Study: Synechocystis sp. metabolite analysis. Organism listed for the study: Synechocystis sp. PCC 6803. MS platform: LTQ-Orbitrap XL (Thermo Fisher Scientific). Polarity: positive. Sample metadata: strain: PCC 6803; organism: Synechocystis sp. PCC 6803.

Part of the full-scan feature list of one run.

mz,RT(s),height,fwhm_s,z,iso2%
307.1304,1431,6.2e4,20,2,-
890.7248,1431,6.2e4,15,2,-
307.0150,1431,5.7e4,13,-,-
651.1065,1431,5.4e4,20,-,-
963.1986,1431,5.3e4,15,-,-
1226.6457,1431,4.7e4,7,-,-
873.1891,1431,4.7e4,16,-,-
1223.7781,1431,4.7e4,11,-,-
311.5436,1431,4.3e4,20,-,-
1161.2399,1431,4.1e4,16,-,-
1247.7961,1431,3.8e4,15,-,-
968.2228,1431,3.6e4,16,1,-
329.0652,1431,3.5e4,22,-,-
484.0929,1431,3.3e4,22,-,-
722.2476,1431,3.0e4,18,-,-
1225.9803,1431,2.9e4,9,-,-
667.0787,1433,2.1e5,26,1,-
326.0565,1433,2.0e5,25,-,-
930.2262,1433,1.9e5,15,2,-
1269.2754,1433,1.3e5,18,1,22
666.0708,1433,9.9e4,26,-,-
318.0676,1433,8.9e4,26,-,-
217.7069,1433,7.8e4,15,-,-
307.0470,1433,7.8e4,26,-,-
565.1623,1433,7.6e4,188,-,-
307.5985,1433,7.4e4,20,2,-
952.2083,1433,6.4e4,16,2,-
625.1378,1433,4.4e4,16,-,-
554.1222,1433,4.4e4,18,-,-
614.2808,1433,4.4e4,21,-,-
1279.2306,1433,3.5e4,18,-,-
243.0371,1433,3.4e4,30,-,-
1292.2601,1433,3.1e4,22,-,-
198.7716,1433,3.0e4,25,-,-
277.5646,1434,2.1e5,27,2,-
787.2710,1434,1.3e5,11,1,-
371.6043,1434,1.2e5,23,2,-
944.7137,1434,1.1e5,18,2,-
613.1800,1434,1.0e5,18,-,-
197.1009,1434,1.0e5,24,-,-
